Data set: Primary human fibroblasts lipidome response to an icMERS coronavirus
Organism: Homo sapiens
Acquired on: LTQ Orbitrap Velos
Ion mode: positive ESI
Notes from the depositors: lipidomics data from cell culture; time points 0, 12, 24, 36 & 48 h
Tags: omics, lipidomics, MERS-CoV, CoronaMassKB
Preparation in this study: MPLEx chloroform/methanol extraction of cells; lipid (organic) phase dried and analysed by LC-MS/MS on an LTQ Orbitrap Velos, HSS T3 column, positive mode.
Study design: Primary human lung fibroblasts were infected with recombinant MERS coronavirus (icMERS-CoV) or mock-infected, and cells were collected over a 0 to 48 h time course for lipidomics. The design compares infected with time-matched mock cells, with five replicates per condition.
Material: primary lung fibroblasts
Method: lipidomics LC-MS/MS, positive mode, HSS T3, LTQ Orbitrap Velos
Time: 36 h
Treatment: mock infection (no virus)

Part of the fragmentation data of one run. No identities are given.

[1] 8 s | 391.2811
m/z 70.9617 = 11; 112.9699 = 30; 123.0099 = 4; 148.8903 = 100; 166.9076 = 27; 260.9490 = 17; 279.1086 = 96; 346.7307 = 5; 373.1385 = 8.

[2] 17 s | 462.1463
m/z 219.1459 = 6; 360.1559 = 5; 399.1021 = 12; 402.0481 = 7; 406.3433 = 8; 411.3752 = 5; 417.3504 = 5; 419.0794 = 5; 420.0616 = 4; 427.3098 = 10; 444.2819 = 10; 445.1534 = 100.

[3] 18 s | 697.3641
m/z 189.8174 = 9; 192.0853 = 9; 213.9378 = 10; 244.8666 = 12; 287.8584 = 9; 305.3678 = 12; 323.3573 = 94; 339.7955 = 46; 371.3522 = 8; 393.2007 = 10; 397.2780 = 9; 407.7406 = 9; 418.2319 = 8; 467.3552 = 8; 476.9915 = 9; 505.1197 = 9; 506.5776 = 9; 508.0491 = 9; 526.9293 = 9; 538.2206 = 23; 563.2445 = 8; 567.4385 = 27; 597.0621 = 13; 598.0229 = 9; 603.6247 = 39; 611.9312 = 39; 614.8264 = 33; 624.7853 = 11; 633.7906 = 23; 638.3709 = 10; 644.2803 = 12; 653.0554 = 10; 671.7855 = 33; 679.3259 = 38; 680.3151 = 100; 688.1914 = 30.

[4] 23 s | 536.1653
m/z 99.9843 = 7; 147.0654 = 10; 149.0447 = 55; 221.0857 = 9; 223.0639 = 10; 269.9349 = 7; 281.0511 = 100; 299.0616 = 95; 326.9612 = 13; 332.6540 = 7; 341.0203 = 10; 344.9761 = 19; 415.0369 = 53; 415.8468 = 7.

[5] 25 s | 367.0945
m/z 129.0020 = 4; 173.1259 = 4; 175.1658 = 5; 197.0532 = 8; 201.0394 = 4; 215.1252 = 6; 234.7906 = 5; 241.2097 = 6; 263.2126 = 4; 281.9583 = 10; 295.2183 = 4; 307.1214 = 20; 308.9963 = 100; 323.0590 = 17; 323.8959 = 4; 325.1097 = 6; 332.4080 = 6; 340.1735 = 55; 341.2343 = 9; 349.2039 = 46; 350.0230 = 10.

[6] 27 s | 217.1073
m/z 95.0444 = 5; 99.0694 = 5; 125.0491 = 5; 128.9459 = 21; 155.0080 = 47; 157.8791 = 9; 159.1185 = 17; 161.0314 = 8; 171.1206 = 13; 173.0022 = 62; 199.0479 = 100; 200.0382 = 14.

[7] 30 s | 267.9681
m/z 128.9535 = 100; 179.0356 = 6; 209.9148 = 6; 227.9255 = 63; 237.9207 = 17; 267.9679 = 71.

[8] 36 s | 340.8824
m/z 123.0753 = 6; 149.0740 = 10; 179.2234 = 17; 181.2000 = 16; 221.0298 = 11; 235.2584 = 6; 238.0154 = 8; 244.9417 = 11; 268.0942 = 14; 278.1498 = 14; 281.0667 = 28; 283.0044 = 11; 287.1461 = 5; 297.0430 = 20; 299.2171 = 10; 314.9465 = 15; 323.0172 = 100; 324.9507 = 24; 326.6580 = 14.

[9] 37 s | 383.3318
m/z 108.9467 = 6; 150.9572 = 7; 159.1253 = 6; 181.0745 = 8; 187.1748 = 23; 191.1342 = 12; 215.1236 = 8; 220.0641 = 16; 261.3274 = 15; 281.2124 = 9; 284.9892 = 8; 297.8575 = 14; 299.2286 = 15; 304.0699 = 8; 315.0891 = 10; 320.1099 = 15; 320.9235 = 13; 322.8711 = 35; 324.0420 = 25; 325.1216 = 43; 326.0254 = 13; 327.1150 = 37; 340.1132 = 6; 340.9818 = 6; 341.7984 = 8; 354.0271 = 14; 365.0057 = 100; 366.0910 = 16; 367.0141 = 10; 374.7551 = 27.

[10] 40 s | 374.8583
m/z 124.9697 = 6; 138.0934 = 6; 170.1785 = 6; 187.0945 = 12; 200.0924 = 8; 242.9586 = 14; 249.1922 = 7; 269.2814 = 8; 270.1850 = 9; 275.1804 = 7; 277.1173 = 18; 285.2967 = 13; 287.3252 = 23; 292.9462 = 23; 301.0369 = 20; 311.2083 = 7; 313.1994 = 9; 314.2087 = 11; 314.8891 = 15; 316.2251 = 33; 316.9301 = 13; 329.2084 = 15; 338.2491 = 6; 340.0462 = 8; 348.9561 = 11; 357.0010 = 100; 358.2145 = 31; 359.1334 = 19.

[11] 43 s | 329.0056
m/z 100.9933 = 8; 174.8835 = 24; 176.9508 = 8; 187.2211 = 4; 199.0877 = 5; 209.1440 = 15; 212.8371 = 4; 223.2815 = 5; 243.8660 = 6; 244.9656 = 8; 251.0157 = 39; 252.9310 = 100; 268.9331 = 5; 284.2336 = 6; 284.9745 = 4; 311.0726 = 7.

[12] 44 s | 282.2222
m/z 164.9174 = 15; 181.0270 = 15; 184.0136 = 11; 198.0955 = 17; 210.0366 = 47; 212.0714 = 35; 219.0710 = 13; 221.1082 = 56; 222.1119 = 35; 223.1945 = 14; 224.2843 = 50; 237.1983 = 45; 238.9783 = 40; 240.2350 = 100; 247.2171 = 69; 258.9395 = 22.

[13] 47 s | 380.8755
m/z 106.9703 = 15; 170.9462 = 8; 223.1969 = 22; 224.9608 = 5; 251.0922 = 23; 255.2840 = 8; 267.1461 = 36; 273.0793 = 12; 291.2625 = 22; 293.1682 = 12; 295.8986 = 29; 315.3463 = 16; 318.2772 = 10; 318.8923 = 8; 323.2876 = 16; 335.3702 = 11; 336.8737 = 50; 338.2141 = 17; 338.9991 = 10; 354.0533 = 15; 354.8811 = 18; 356.0343 = 21; 363.0595 = 100; 364.4178 = 11; 372.4178 = 41.

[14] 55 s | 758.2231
m/z 280.9902 = 64; 286.9037 = 13; 298.7072 = 11; 341.0513 = 31; 355.2161 = 38; 359.0014 = 8; 415.0057 = 15; 429.2079 = 100; 503.2318 = 82; 543.2482 = 15; 604.7078 = 12; 641.1633 = 18; 672.9632 = 5; 673.5871 = 29; 696.8805 = 14; 722.2741 = 10; 723.0347 = 19; 741.1138 = 37.

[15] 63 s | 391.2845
m/z 70.9913 = 19; 113.0325 = 39; 148.9218 = 100; 167.0068 = 23; 261.1050 = 13; 279.1291 = 87.

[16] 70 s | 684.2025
m/z 341.1083 = 10; 355.0616 = 46; 429.1960 = 100; 445.0788 = 5; 509.7484 = 4; 537.8298 = 7; 620.8258 = 7; 639.8975 = 10; 651.0158 = 8; 651.8503 = 7; 666.9789 = 7.

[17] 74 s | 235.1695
m/z 128.9607 = 32; 145.1331 = 19; 149.0901 = 18; 159.1539 = 8; 167.0133 = 11; 179.2094 = 62; 193.2320 = 28; 193.8404 = 4; 207.2185 = 18; 208.0354 = 6; 214.1144 = 9; 217.1428 = 100; 219.0852 = 12.

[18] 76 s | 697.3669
m/z 141.0410 = 7; 323.3563 = 100; 340.0011 = 44; 542.3441 = 27; 584.4944 = 10; 591.3558 = 22; 612.9855 = 6; 623.5910 = 18; 632.7365 = 44; 637.8165 = 27; 652.9763 = 17; 653.7858 = 9; 675.1563 = 5; 679.0488 = 18; 680.2585 = 87.

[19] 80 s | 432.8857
m/z 127.0811 = 4; 208.8385 = 13; 239.0711 = 4; 289.1272 = 5; 301.2444 = 9; 313.2241 = 7; 319.0334 = 8; 320.9264 = 100; 323.0473 = 44; 323.8912 = 9; 329.0976 = 5; 332.8696 = 9; 343.1094 = 6; 345.2068 = 8; 346.0009 = 7; 347.9580 = 4; 348.7008 = 9; 370.9324 = 8; 372.7625 = 12; 373.3991 = 6; 375.1342 = 7; 388.4524 = 12; 390.1006 = 5; 397.3242 = 4; 406.8696 = 6; 411.4391 = 4; 414.9665 = 39; 416.2995 = 20; 417.0088 = 5.

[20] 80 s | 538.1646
m/z 282.2166 = 5; 283.0609 = 6; 299.3388 = 7; 453.3268 = 6; 480.4872 = 4; 494.3979 = 6; 505.2519 = 32; 520.1573 = 14; 521.2604 = 100.

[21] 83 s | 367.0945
m/z 165.1538 = 4; 284.9787 = 5; 307.0286 = 8; 309.1270 = 100; 322.9697 = 13; 340.1082 = 42; 349.2385 = 16; 358.7570 = 6.

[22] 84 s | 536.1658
m/z 104.0363 = 5; 139.8483 = 9; 149.0449 = 46; 165.8911 = 6; 189.1367 = 6; 202.1216 = 7; 221.0845 = 12; 223.0622 = 8; 223.1352 = 6; 258.2306 = 6; 274.2787 = 7; 281.0510 = 90; 299.0616 = 100; 307.8750 = 6; 326.9669 = 9; 327.2807 = 6; 338.2981 = 8; 341.0175 = 11; 344.9754 = 29; 359.0253 = 15; 367.3095 = 7; 415.0368 = 52; 493.1317 = 7.

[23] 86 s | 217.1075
m/z 110.9832 = 5; 155.0008 = 72; 158.0313 = 5; 173.0249 = 100; 199.1491 = 71.

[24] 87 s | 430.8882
m/z 209.0435 = 6; 210.9831 = 16; 271.2198 = 8; 319.0469 = 60; 320.9303 = 100; 342.1688 = 23; 343.1238 = 7; 360.0719 = 6; 368.2774 = 9; 371.0766 = 7; 373.0620 = 4; 374.1093 = 6; 385.2999 = 6; 386.9495 = 12; 394.7361 = 4; 403.9888 = 8; 412.3347 = 12; 413.2022 = 22; 421.9635 = 7.

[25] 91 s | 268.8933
m/z 111.0711 = 5; 121.0084 = 12; 187.1414 = 4; 205.1593 = 4; 207.1600 = 6; 209.2387 = 9; 233.2151 = 20; 237.2082 = 14; 250.1164 = 9; 251.1682 = 100; 252.1969 = 15.

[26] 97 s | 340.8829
m/z 209.1759 = 14; 227.1854 = 10; 261.0825 = 5; 264.3285 = 7; 266.2772 = 8; 280.9137 = 7; 283.0861 = 23; 286.0460 = 20; 292.2361 = 9; 305.2678 = 12; 323.1168 = 100; 323.9665 = 15; 327.0087 = 19.

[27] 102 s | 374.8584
m/z 103.9996 = 20; 128.9515 = 32; 132.1491 = 12; 149.0443 = 40; 171.0981 = 9; 218.2370 = 15; 233.2762 = 70; 255.2553 = 100; 256.0588 = 23; 269.0208 = 23; 297.1342 = 21; 304.1964 = 37; 312.3669 = 16; 313.2314 = 29; 316.9566 = 25; 329.3699 = 13; 330.2219 = 60; 331.0775 = 32; 332.0831 = 10; 345.0794 = 19; 356.7125 = 64; 357.3718 = 82; 359.4098 = 22.

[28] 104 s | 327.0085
m/z 174.9825 = 10; 245.1086 = 7; 251.0077 = 100; 309.2357 = 4.

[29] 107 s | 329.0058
m/z 175.0254 = 13; 244.9438 = 8; 250.9919 = 44; 252.9865 = 100; 270.1630 = 5; 274.8648 = 7; 311.1372 = 6.

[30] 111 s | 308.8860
m/z 96.0157 = 7; 117.1047 = 16; 137.1353 = 10; 143.1064 = 11; 175.0849 = 19; 211.1642 = 16; 213.2629 = 6; 222.2122 = 8; 224.9595 = 6; 227.0618 = 16; 231.0586 = 49; 237.2661 = 29; 245.1601 = 23; 247.2650 = 16; 249.0478 = 19; 263.1485 = 15; 277.2412 = 9; 282.9205 = 9; 284.0605 = 4; 290.2398 = 14; 291.2507 = 100; 292.2796 = 23.

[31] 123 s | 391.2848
m/z 71.0455 = 10; 113.0814 = 24; 148.9128 = 100; 167.0595 = 23; 261.2786 = 9; 279.0930 = 94; 373.1520 = 4.

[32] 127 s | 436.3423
m/z 164.0807 = 5; 324.0498 = 5; 325.0898 = 4; 351.0540 = 11; 352.0877 = 10; 375.9734 = 8; 376.9130 = 11; 391.2368 = 100; 391.9493 = 4; 401.3014 = 7; 414.0573 = 5; 419.3575 = 6.

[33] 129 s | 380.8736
m/z 101.0181 = 11; 141.0455 = 21; 179.1231 = 61; 190.2450 = 8; 217.2281 = 14; 296.1190 = 6; 298.7599 = 14; 317.3100 = 8; 318.2093 = 10; 321.1622 = 43; 323.2004 = 8; 335.1930 = 47; 337.0722 = 54; 355.0293 = 12; 360.9387 = 10; 362.8122 = 100; 364.3979 = 12; 366.1730 = 7.

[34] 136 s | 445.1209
m/z 341.0487 = 12; 427.1079 = 10; 429.1281 = 100.

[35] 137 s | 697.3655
m/z 149.0913 = 15; 305.0318 = 10; 420.8921 = 13; 587.2941 = 4; 602.9280 = 11; 637.4694 = 11; 650.1729 = 12; 653.3516 = 26; 654.4252 = 17; 674.9879 = 19; 678.7446 = 18; 680.5242 = 100.

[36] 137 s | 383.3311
m/z 128.9428 = 8; 130.9216 = 5; 140.0804 = 4; 147.0216 = 5; 155.1758 = 5; 237.0425 = 11; 261.2834 = 8; 320.3583 = 8; 321.3730 = 5; 325.1735 = 19; 326.9706 = 14; 328.3105 = 10; 339.2139 = 7; 339.9641 = 10; 342.1819 = 6; 357.0411 = 7; 365.0104 = 100; 366.0067 = 13.

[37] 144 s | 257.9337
m/z 112.0813 = 6; 172.1342 = 12; 196.8356 = 5; 197.9563 = 7; 199.2214 = 7; 212.1347 = 4; 213.0252 = 21; 214.0483 = 6; 216.2261 = 12; 230.0879 = 16; 238.9999 = 7; 239.9856 = 29; 241.1609 = 100; 242.1522 = 12.

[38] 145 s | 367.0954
m/z 175.0195 = 4; 269.8777 = 4; 279.2605 = 4; 282.8960 = 10; 306.8089 = 5; 309.0085 = 100; 309.9292 = 7; 323.0486 = 11; 340.1649 = 32; 348.9517 = 14.

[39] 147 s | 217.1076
m/z 111.0536 = 15; 129.0668 = 5; 129.9126 = 10; 135.1191 = 12; 155.0270 = 70; 157.0721 = 9; 157.9343 = 14; 171.1973 = 9; 173.0618 = 100; 189.1975 = 6; 199.0364 = 60.

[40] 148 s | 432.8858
m/z 209.0384 = 26; 210.9641 = 15; 291.1919 = 8; 303.1560 = 5; 309.3634 = 5; 321.0023 = 88; 321.9851 = 5; 323.0690 = 100; 323.9198 = 9; 326.2853 = 5; 351.0818 = 18; 371.9389 = 4; 387.3257 = 15; 389.0983 = 13; 408.0875 = 5; 414.3448 = 10; 415.2453 = 40; 416.3400 = 40.
